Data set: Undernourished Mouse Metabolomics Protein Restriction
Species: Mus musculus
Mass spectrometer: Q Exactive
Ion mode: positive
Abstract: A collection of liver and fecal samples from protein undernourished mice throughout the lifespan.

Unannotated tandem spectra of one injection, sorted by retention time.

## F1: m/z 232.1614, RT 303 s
(55.0197,29) (55.0561,65) (57.0354,70) (58.9723,27) (59.0511,49)
(67.0560,40) (69.0720,89) (69.9294,25) (79.0567,66) (83.0515,30)
(95.0883,171) (97.0677,999) (99.0471,240) (101.0627,117) (109.1047,100)
(111.0838,33) (115.0786,60) (123.0840,137) (136.9117,25) (137.0998,93)
(152.1253,26) (157.0908,68) (174.1321,37) (215.1341,64)

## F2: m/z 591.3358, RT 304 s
(78.9236,25) (86.0989,38) (91.9231,22) (136.0800,161) (164.0755,160)
(180.1076,67) (211.1288,91) (225.1457,72) (269.1365,44) (283.1519,51)
(297.0500,22) (299.1843,486) (343.1333,48) (343.1751,999) (344.1822,29)
(437.6562,27) (444.1346,27) (458.0602,28) (466.2472,68) (467.2577,50)
(523.3689,25) (526.0698,32) (581.0978,32) (591.3341,568)

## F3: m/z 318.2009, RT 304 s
(55.0562,87) (57.0355,128) (59.0511,32) (61.9749,31) (67.0564,51)
(69.0722,60) (73.0671,48) (81.0723,68) (83.0514,62) (95.0884,155)
(97.0678,479) (99.0471,999) (99.0837,42) (101.0627,146) (109.0678,98)
(109.1044,54) (111.0474,71) (113.0629,65) (115.0788,144) (119.0888,46)
(121.1047,38) (123.0839,76) (125.0631,44) (141.0956,48) (149.1006,52)
(157.0906,483) (159.1208,46) (169.0908,50) (219.1434,52) (237.1530,44)
(281.9064,41) (283.1631,48) (297.7989,38) (301.1705,39) (318.2009,188)

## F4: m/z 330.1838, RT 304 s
(55.0560,158) (67.0563,220) (69.0721,195) (70.0310,71) (79.0566,164)
(81.0723,342) (83.0882,70) (91.0570,92) (93.0726,401) (95.0884,505)
(97.1040,70) (99.0833,127) (105.0729,170) (107.0887,999) (109.1045,267)
(119.0897,134) (121.1048,519) (123.0845,85) (125.1001,63) (126.0258,228)
(133.1052,128) (135.1206,160) (145.1056,144) (147.1214,233) (149.1004,161)
(149.1369,675) (163.1167,190) (169.0918,87) (177.1686,186) (187.1535,288)
(205.1646,919) (208.0707,163) (274.1188,82) (313.1729,105) (314.3156,61)
(330.1828,202)

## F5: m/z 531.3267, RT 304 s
(67.0564,83) (81.0723,195) (93.0728,107) (95.0883,305) (105.0730,133)
(107.0887,99) (109.1045,145) (119.0894,116) (121.1049,72) (123.0837,106)
(126.0257,615) (131.0892,72) (133.1047,150) (135.1201,83) (143.0905,142)
(145.1060,140) (147.1212,155) (155.0902,109) (157.1059,158) (159.1215,131)
(183.1219,93) (185.1368,88) (197.1377,85) (199.1545,130) (211.1547,84)
(265.2047,89) (307.2510,174) (325.2626,127) (335.2458,230) (353.2592,175)
(452.4638,78) (454.6827,79) (460.2658,178) (478.2767,999) (496.2872,280)
(514.2983,219)

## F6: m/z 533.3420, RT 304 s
(55.0562,35) (67.0563,53) (81.0723,81) (85.0674,56) (93.0726,51)
(95.0883,76) (105.0731,101) (107.0887,72) (108.0146,73) (109.1046,44)
(119.0893,88) (121.1053,42) (126.0257,999) (131.0893,43) (133.1051,67)
(135.1208,40) (143.0898,40) (145.1055,85) (147.1211,94) (157.1059,46)
(159.1216,151) (161.1372,105) (171.1223,42) (173.1380,53) (185.1378,59)
(187.1538,38) (199.1540,57) (208.0702,50) (209.1388,44) (213.1693,40)
(319.2515,72) (337.2625,163) (355.2729,91) (462.2806,369) (480.2918,743)
(498.3022,72)

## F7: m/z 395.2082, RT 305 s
(81.0722,31) (96.0835,41) (107.0520,37) (108.0839,21) (120.0846,159)
(121.0924,55) (124.0795,238) (194.1028,22) (196.1183,22) (197.0897,39)
(198.0970,180) (210.0984,29) (211.1060,39) (212.1134,299) (226.1293,370)
(236.1138,47) (248.1115,21) (254.1251,49) (270.1211,47) (271.1282,999)
(272.1362,565) (395.2079,925)

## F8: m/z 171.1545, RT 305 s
(55.0561,277) (59.9733,25) (69.0721,36) (72.0466,906) (83.0880,328)
(89.0736,876) (89.9425,87) (100.1150,34) (107.0886,38) (107.9537,41)
(111.0474,45) (111.0837,143) (125.0997,74) (130.9703,84) (148.9814,109)
(171.1543,999)

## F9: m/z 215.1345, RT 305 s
(50.9050,32) (55.0197,33) (55.0561,84) (57.0354,130) (57.9412,33)
(59.0511,99) (61.9195,33) (61.9668,35) (65.0011,29) (67.0563,67)
(69.0720,104) (74.0986,60) (74.9527,33) (79.0566,103) (83.0518,44)
(92.0517,35) (95.0884,172) (97.0677,999) (99.0471,330) (101.0627,144)
(101.0688,40) (105.0483,32) (107.9032,35) (109.1043,76) (123.0842,164)
(125.0632,41)

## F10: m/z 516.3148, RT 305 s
(67.0563,50) (79.0568,41) (81.0724,83) (85.0673,50) (93.0727,75)
(95.0883,81) (105.0730,95) (107.0887,77) (108.0146,69) (109.1045,50)
(119.0892,89) (121.1047,62) (126.0258,999) (131.0895,62) (133.1053,82)
(135.1211,35) (143.0896,42) (145.1054,82) (147.1213,86) (157.1059,66)
(159.1217,134) (161.1373,106) (171.1215,42) (173.1376,57) (175.1539,34)
(185.1383,56) (199.1544,65) (208.0697,50) (209.1396,32) (211.1545,30)
(213.1702,57) (319.2519,76) (337.2624,192) (355.2737,101) (462.2808,366)
(480.2918,318)

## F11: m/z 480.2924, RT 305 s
(55.0561,37) (67.0562,62) (79.0565,39) (81.0723,84) (85.0673,54)
(91.0571,51) (93.0728,90) (95.0884,94) (105.0732,94) (107.0888,82)
(108.0145,67) (109.1045,45) (119.0892,77) (121.1048,64) (126.0258,999)
(131.0896,48) (133.1054,87) (135.1209,45) (143.0900,46) (145.1055,87)
(147.1212,86) (149.1371,39) (157.1057,40) (159.1216,103) (161.1371,96)
(173.1375,41) (185.1382,36) (197.1383,34) (199.1531,53) (208.0698,46)
(213.1699,52) (319.2520,72) (337.2624,198) (355.2737,73) (462.2807,308)
(480.2916,161)

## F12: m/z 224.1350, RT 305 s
(53.0404,26) (58.0671,118) (60.0828,82) (72.9390,18) (77.0407,32)
(79.0566,224) (91.0569,206) (93.0727,728) (95.0521,29) (97.9719,17)
(103.0573,22) (105.0474,27) (113.9672,48) (119.0526,77) (121.0685,229)
(141.9631,25) (154.8884,15) (155.9794,19) (159.9737,16) (160.8509,16)
(165.0596,404) (200.9780,42) (206.0950,17) (224.1347,999)

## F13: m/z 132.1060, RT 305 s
(69.0719,61) (86.0990,999) (88.0068,251) (89.0046,142) (97.0125,87)
(98.0103,47) (115.9678,23) (132.1060,28)

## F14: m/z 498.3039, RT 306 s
(67.0563,53) (79.0565,43) (81.0723,110) (85.0672,39) (91.0570,41)
(93.0727,67) (95.0883,69) (105.0730,108) (107.0887,81) (108.0147,61)
(109.1044,41) (119.0887,81) (121.1048,58) (126.0257,999) (131.0893,67)
(133.1051,56) (143.0896,38) (145.1056,94) (147.1213,78) (157.1059,78)
(159.1214,120) (161.1373,85) (173.1375,43) (175.1538,46) (185.1381,57)
(199.1537,64) (208.0702,41) (209.1388,50) (211.1546,42) (213.1702,45)
(227.1492,46) (319.2520,76) (337.2623,210) (355.2719,84) (462.2796,329)
(480.2910,330)

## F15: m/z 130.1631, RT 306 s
(52.9317,15) (57.0718,76) (67.0562,20) (71.0510,17) (74.0258,118)
(74.0680,17) (74.0986,120) (74.9998,18) (78.0011,40) (84.0469,20)
(84.0833,51) (85.0671,30) (87.0066,155) (88.1147,534) (103.0576,19)
(113.9671,25) (118.9779,16) (130.1630,999)

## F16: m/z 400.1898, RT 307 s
(69.0356,34) (69.0720,136) (81.0722,154) (93.0724,60) (95.0884,54)
(104.9939,30) (105.0364,68) (108.0147,96) (109.0680,64) (109.1043,40)
(111.1201,36) (121.0689,54) (121.1047,35) (123.0842,32) (126.0257,999)
(132.0677,39) (137.0639,488) (139.1161,67) (163.0801,167) (177.0964,594)
(187.9666,33) (189.0964,71) (191.1123,85) (201.0968,44) (203.7648,34)
(229.2036,42) (257.1603,100) (264.1349,70) (275.1723,179) (400.1865,64)

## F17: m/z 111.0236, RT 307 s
(50.9847,22) (55.0561,69) (69.0469,34) (70.0673,78) (79.0010,44)
(83.0517,36) (83.0628,57) (87.0069,30) (88.0068,999) (89.0042,32)
(91.0575,33) (93.0724,47) (97.0125,507)

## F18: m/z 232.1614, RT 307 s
(55.0199,26) (55.0562,35) (57.0355,75) (59.0511,35) (67.0563,35)
(69.0721,49) (79.0566,38) (95.0884,177) (97.0678,999) (99.0471,269)
(101.0629,149) (109.1045,86) (115.0790,57) (123.0839,159) (131.0688,29)
(137.1003,88) (157.0903,71) (174.1327,49)

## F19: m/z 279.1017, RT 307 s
(81.0723,29) (95.0523,27) (95.0883,26) (97.0677,28) (121.0318,29)
(137.0995,23) (149.0279,519) (149.1003,86) (170.8008,19) (173.0563,46)
(183.0414,23) (201.0520,320) (205.1294,22) (215.1141,24) (219.0634,358)
(243.1104,23) (261.1194,41) (261.1573,39) (279.1014,999)

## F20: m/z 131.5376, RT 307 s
(69.0721,61) (86.0990,999) (88.0069,284) (97.0125,114) (115.9674,46)

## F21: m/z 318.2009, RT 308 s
(55.0561,104) (57.0354,133) (59.0511,101) (67.0564,52) (69.0721,113)
(73.0670,67) (79.0567,68) (81.0724,91) (83.0517,76) (93.0728,91)
(95.0882,221) (97.0677,914) (99.0470,999) (101.0628,418) (107.0888,329)
(109.0681,113) (109.1045,75) (111.0474,64) (113.0632,74) (115.0788,324)
(119.0889,96) (121.1049,253) (123.0841,159) (125.0633,60) (135.1207,71)
(137.0998,97) (145.1056,66) (157.0905,474) (165.0956,97) (175.1531,54)
(183.1069,64) (219.1444,104) (237.1555,323) (283.1625,187) (301.1727,75)
(318.2010,153)

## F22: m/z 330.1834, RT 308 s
(55.0561,124) (67.0563,178) (69.0357,73) (69.0720,249) (79.0565,172)
(81.0723,287) (83.0879,107) (91.0569,132) (93.0726,525) (95.0884,478)
(97.0676,121) (97.1042,66) (99.0832,61) (105.0730,194) (107.0887,999)
(109.0673,54) (109.1045,339) (119.0888,125) (121.1047,527) (123.0842,99)
(126.0257,267) (131.0892,58) (133.1055,76) (135.1210,120) (145.1056,120)
(147.1212,141) (149.1006,159) (149.1368,685) (161.1372,56) (163.1163,205)
(177.1690,170) (187.1539,220) (205.1646,724) (208.0701,157) (274.1194,54)
(330.1824,188)

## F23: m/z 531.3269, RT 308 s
(55.0563,101) (67.0563,61) (81.0722,140) (93.0725,121) (95.0884,154)
(105.0729,96) (107.0888,92) (109.1045,78) (119.0891,167) (121.1048,71)
(123.0849,89) (126.0258,999) (131.0892,61) (133.1051,118) (135.1205,68)
(143.0899,94) (147.1211,95) (157.1058,167) (159.1219,141) (169.1063,67)
(171.1220,116) (173.1363,77) (175.1177,84) (185.1381,75) (208.0694,57)
(211.1537,63) (229.1656,60) (279.1810,67) (317.2357,118) (335.2460,213)
(353.2581,226) (460.2639,237) (478.2765,964) (496.2872,572) (507.3414,68)
(514.2975,103)

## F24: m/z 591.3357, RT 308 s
(64.9752,23) (76.0259,25) (108.1023,25) (117.9553,28) (128.8600,27)
(136.0795,179) (164.0756,155) (180.1070,49) (211.1289,82) (225.1464,36)
(269.1367,42) (283.1527,51) (297.8089,26) (343.1755,999) (401.3653,31)
(466.2485,53) (591.3337,540)

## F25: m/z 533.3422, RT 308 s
(67.0563,49) (79.0566,39) (81.0723,76) (85.0673,57) (91.0570,33)
(93.0727,70) (95.0884,87) (105.0730,99) (107.0887,72) (108.0146,71)
(109.1047,45) (119.0891,82) (121.1047,48) (126.0257,999) (131.0894,53)
(133.1052,69) (135.1208,42) (145.1055,68) (147.1212,94) (157.1060,59)
(159.1216,153) (161.1373,88) (171.1220,37) (173.1376,55) (185.1378,49)
(199.1540,77) (208.0701,48) (209.1390,34) (211.1541,38) (213.1698,47)
(319.2507,74) (337.2622,150) (355.2736,81) (462.2805,371) (480.2917,734)
(498.3023,79)

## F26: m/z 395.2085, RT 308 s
(67.0566,23) (93.0726,21) (96.0835,49) (106.0683,22) (107.0522,32)
(120.0844,172) (121.0921,36) (124.0795,208) (194.1024,27) (196.1185,20)
(197.0899,40) (198.0971,160) (210.0990,21) (211.1059,40) (212.1134,321)
(226.1292,364) (229.1404,43) (236.1135,28) (254.1255,70) (255.0963,30)
(270.1200,59) (271.1282,999) (272.1360,647) (272.1653,37) (289.1638,41)
(395.2079,989)

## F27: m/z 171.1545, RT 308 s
(55.0562,225) (69.0720,51) (72.0466,999) (77.9751,32) (79.0435,31)
(83.0880,303) (89.0736,858) (89.9426,76) (93.0726,57) (100.1157,41)
(107.0888,49) (111.0837,197) (125.1000,117) (130.9704,70) (148.9816,116)
(171.1544,859)

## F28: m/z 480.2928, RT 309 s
(55.0563,46) (67.0562,45) (79.0566,73) (81.0723,113) (85.0674,42)
(91.0570,70) (93.0726,93) (95.0885,106) (105.0731,123) (107.0889,113)
(108.0146,72) (109.1045,54) (117.0732,43) (119.0894,116) (121.1048,55)
(126.0258,999) (131.0899,61) (133.1051,74) (135.1213,47) (145.1058,43)
(147.1217,115) (149.1366,39) (157.1065,64) (159.1219,121) (161.1368,101)
(171.1221,47) (173.1375,55) (185.1378,40) (199.1541,56) (208.0704,68)
(213.1704,80) (319.2514,109) (337.2623,252) (355.2728,94) (462.2811,412)
(480.2917,203)

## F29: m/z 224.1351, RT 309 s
(53.0404,19) (56.9442,18) (58.0671,146) (60.0827,86) (77.0412,17)
(79.0565,241) (91.0569,202) (93.0727,653) (95.0518,46) (97.9720,23)
(103.0570,29) (105.0477,19) (113.9670,62) (119.0527,61) (121.0684,212)
(141.9626,19) (155.9797,24) (159.9747,20) (165.0595,351) (177.9627,26)
(200.9779,26) (224.1348,999)

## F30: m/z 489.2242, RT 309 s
(53.0665,27) (67.0564,108) (70.0310,75) (74.0080,37) (79.0565,112)
(81.0723,89) (83.0516,44) (88.0419,999) (91.0570,116) (93.0728,106)
(95.0882,100) (105.0731,153) (107.0886,59) (111.0300,44) (111.0664,39)
(111.9958,37) (117.0732,76) (119.0892,75) (120.0152,58) (121.1051,61)
(131.0896,55) (133.1050,50) (135.1205,51) (145.1056,52) (151.1175,45)
(154.0034,53) (159.1217,48) (161.1368,46) (173.1379,51) (187.1540,50)
(279.1499,53) (311.1227,110) (400.1736,279) (489.2223,264)

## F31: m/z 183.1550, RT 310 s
(55.0561,21) (56.9442,35) (57.0718,152) (72.0830,999) (85.0674,25)
(97.9717,24) (100.0788,36) (113.9672,132) (123.0843,39) (131.9781,33)
(141.9632,22) (156.1431,70)

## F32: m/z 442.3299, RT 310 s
(55.0561,72) (67.0564,59) (70.0672,68) (79.0565,54) (81.0724,146)
(91.0569,71) (93.0726,96) (95.0884,187) (105.0730,110) (107.0523,49)
(107.0884,110) (109.0681,45) (109.1042,67) (119.0890,56) (131.0895,84)
(135.1208,59) (143.0898,98) (145.1055,130) (157.1060,110) (159.1218,125)
(161.1371,44) (169.1061,97) (171.1221,83) (173.1384,47) (183.1225,64)
(197.1391,91) (225.1696,65) (272.1351,249) (273.1388,443) (299.1701,53)
(311.2108,52) (317.2346,61) (335.2473,156) (353.2578,740) (371.2690,999)
(389.2808,333)

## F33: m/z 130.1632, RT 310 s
(57.0718,73) (74.0259,115) (74.0986,103) (76.9718,16) (78.0012,39)
(84.0833,40) (86.0989,36) (87.0066,117) (88.1148,464) (89.9425,24)
(113.9674,41) (130.1630,999)

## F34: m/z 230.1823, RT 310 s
(55.0561,79) (57.0718,51) (67.0563,81) (69.0720,181) (71.0877,24)
(79.0567,33) (81.0723,115) (83.0880,182) (86.0625,27) (93.0727,111)
(95.0885,47) (97.0678,52) (97.1041,25) (100.0790,28) (107.0888,84)
(109.1045,24) (111.0838,56) (114.0950,33) (121.1049,39) (125.1000,23)
(149.1370,174) (159.1213,34) (166.1641,213) (167.1480,54) (184.1752,49)
(194.1598,32) (212.1709,999)

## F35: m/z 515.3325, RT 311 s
(55.0561,57) (67.0565,57) (81.0722,159) (93.0728,83) (95.0884,169)
(105.0731,115) (107.0888,142) (119.0888,159) (121.1049,103) (123.0479,93)
(126.0258,999) (131.0887,71) (133.1051,91) (135.0845,69) (143.0904,57)
(147.1214,131) (157.1056,76) (159.1221,170) (161.1376,78) (173.1392,74)
(183.1229,59) (193.0550,63) (199.1543,106) (209.1382,76) (211.1542,83)
(213.1700,66) (241.8829,60) (315.0962,128) (316.0989,185) (337.2620,203)
(376.2989,69) (462.2805,448) (465.5378,60) (479.2810,74) (480.2898,345)
(498.3001,273)

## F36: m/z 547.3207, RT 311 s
(52.9197,21) (67.0564,51) (67.9519,28) (79.0568,35) (81.0723,45)
(85.0673,31) (93.0728,159) (95.0886,153) (105.0729,80) (107.0523,154)
(107.0887,82) (108.0149,44) (109.1044,77) (119.0891,47) (121.1048,74)
(126.0257,463) (131.0885,35) (133.1052,82) (139.0811,30) (143.0896,37)
(145.1054,113) (147.1211,76) (159.1210,65) (228.1462,28) (305.2373,36)
(387.2641,579) (512.2832,999) (512.3600,53)

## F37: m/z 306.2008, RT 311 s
(55.0561,100) (57.0355,97) (59.0512,64) (67.0564,183) (69.0721,113)
(81.0724,114) (92.0064,68) (95.0522,59) (95.0886,58) (97.0677,288)
(98.0389,76) (99.0471,83) (101.0629,150) (111.0839,112) (113.0632,999)
(130.9437,60) (133.1054,74) (180.1075,161) (181.1104,178) (197.8211,67)
(219.0726,63) (232.1008,69)

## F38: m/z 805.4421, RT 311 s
(120.0843,54) (124.0793,123) (138.0954,142) (164.0759,122) (180.1076,999)
(212.1373,48) (225.1457,54) (258.1203,94) (272.1363,333) (285.1678,58)
(303.1786,281) (343.1753,460) (344.1821,192) (383.8333,49) (428.1193,47)
(467.7005,54) (468.2657,102) (591.3394,51) (668.3514,97)

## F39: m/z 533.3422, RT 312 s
(67.0563,42) (81.0723,80) (85.0675,52) (91.0570,39) (93.0727,57)
(95.0884,82) (105.0731,87) (107.0887,66) (108.0146,71) (109.1044,40)
(119.0891,66) (121.1049,59) (126.0258,999) (131.0894,61) (133.1053,71)
(135.1211,33) (143.0899,42) (145.1054,73) (147.1213,96) (157.1059,50)
(159.1217,139) (161.1375,95) (171.1218,36) (173.1375,48) (185.1379,56)
(199.1544,58) (208.0699,55) (209.1389,43) (213.1701,46) (223.1553,36)
(319.2516,70) (337.2626,154) (355.2733,80) (462.2808,375) (480.2918,751)
(498.3016,74)

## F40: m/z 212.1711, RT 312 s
(55.0198,57) (55.0562,212) (57.0355,36) (57.0719,153) (67.0563,157)
(69.0720,437) (71.0513,49) (71.0876,56) (72.0829,44) (79.0567,96)
(81.0723,305) (83.0880,449) (86.0628,65) (91.0569,41) (93.0728,293)
(95.0884,111) (96.0837,42) (97.0678,152) (97.1040,47) (100.0786,114)
(107.0888,224) (109.1049,68) (110.0997,45) (111.0840,126) (114.0947,54)
(121.1049,118) (123.1207,37) (125.1364,36) (135.1208,36) (149.1371,446)
(159.1213,58) (166.1641,520) (167.1481,152) (184.1750,119) (194.1595,37)
(212.1709,999)
